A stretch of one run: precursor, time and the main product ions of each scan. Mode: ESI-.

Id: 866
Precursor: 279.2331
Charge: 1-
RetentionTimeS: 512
data:
  279.233: 100

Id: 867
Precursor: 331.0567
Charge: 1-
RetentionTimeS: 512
data:
  331.057: 60
  329.289: 24
  126.905: 100

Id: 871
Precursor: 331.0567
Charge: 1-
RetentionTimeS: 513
data:
  331.058: 63
  329.287: 19
  313.257: 2
  312.281: 2
  291.358: 3
  126.905: 100

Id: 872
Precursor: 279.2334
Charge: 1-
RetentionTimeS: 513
data:
  279.234: 100
  168.114: 7

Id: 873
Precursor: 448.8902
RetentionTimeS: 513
data:
  448.890: 72
  433.266: 17
  407.007: 21
  364.190: 17
  136.879: 18
  126.904: 100

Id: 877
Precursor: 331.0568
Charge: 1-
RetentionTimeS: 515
data:
  331.057: 46
  329.288: 26
  313.256: 3
  313.223: 3
  126.905: 100

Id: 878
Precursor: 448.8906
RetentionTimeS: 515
data:
  448.889: 100
  433.262: 23
  363.188: 22
  126.903: 70

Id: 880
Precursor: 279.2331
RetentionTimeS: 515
data:
  279.234: 100

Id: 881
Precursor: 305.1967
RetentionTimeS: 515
data:
  305.195: 71
  289.211: 20
  289.166: 78
  220.088: 44
  219.087: 100
  188.940: 19

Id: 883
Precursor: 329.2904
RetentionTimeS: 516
data:
  329.288: 100
  314.256: 3
  313.260: 6
  313.250: 6
  312.280: 5
  311.281: 6
  269.249: 4
  218.780: 4
  126.905: 47

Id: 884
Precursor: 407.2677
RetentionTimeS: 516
data:
  407.265: 20
  390.258: 33
  389.256: 100
  152.970: 7

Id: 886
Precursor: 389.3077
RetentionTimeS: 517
data:
  328.182: 100

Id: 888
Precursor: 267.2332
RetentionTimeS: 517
data:
  267.234: 100

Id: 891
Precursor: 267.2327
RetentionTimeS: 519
data:
  267.233: 100

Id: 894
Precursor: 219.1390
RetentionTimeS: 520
data:
  219.139: 100

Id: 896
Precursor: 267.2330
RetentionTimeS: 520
data:
  267.233: 100

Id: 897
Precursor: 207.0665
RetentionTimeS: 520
data:
  206.164: 100

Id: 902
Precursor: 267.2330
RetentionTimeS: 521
data:
  267.228: 100

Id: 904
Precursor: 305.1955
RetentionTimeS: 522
data:
  305.196: 39
  289.167: 100
  220.084: 20
  219.089: 97
  203.063: 16

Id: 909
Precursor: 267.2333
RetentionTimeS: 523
data:
  267.233: 100

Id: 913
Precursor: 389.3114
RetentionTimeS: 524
data:
  288.888: 100

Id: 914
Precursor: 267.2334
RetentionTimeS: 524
data:
  267.235: 100

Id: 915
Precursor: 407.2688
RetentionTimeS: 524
data:
  407.264: 36
  391.253: 6
  390.259: 43
  389.254: 100
  369.247: 6

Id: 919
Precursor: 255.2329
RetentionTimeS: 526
data:
  255.235: 100

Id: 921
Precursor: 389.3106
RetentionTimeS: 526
data:
  329.292: 47
  329.284: 100

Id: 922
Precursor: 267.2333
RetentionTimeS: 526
data:
  267.234: 100

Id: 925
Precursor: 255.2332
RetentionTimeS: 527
data:
  255.231: 100
  237.225: 13

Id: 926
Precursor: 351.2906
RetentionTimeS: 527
data:
  351.293: 100
  334.308: 48
  255.235: 18
  226.182: 28

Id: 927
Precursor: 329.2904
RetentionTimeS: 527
data:
  329.289: 100
  313.256: 18
  311.279: 7
  270.252: 4
  269.251: 4
  214.868: 3
  126.906: 3

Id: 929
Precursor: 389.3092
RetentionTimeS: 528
data:
  329.291: 100

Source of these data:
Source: Asparagopsis taxiformis
Instrument: Bruker timsTOF
Preparation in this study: Freeze-dried biomass extracted with DCM:MeOH 2:1, fractionated by VLC (B', D', F', H', I'); Kinetex C18 reversed phase, water/acetonitrile with formic acid gradient, timsTOF Pro 2, negative ESI, DDA.
Material: gametophyte thalli
Time: Spring
Sampling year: 2022
Run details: fractiontype: B'
Dataset: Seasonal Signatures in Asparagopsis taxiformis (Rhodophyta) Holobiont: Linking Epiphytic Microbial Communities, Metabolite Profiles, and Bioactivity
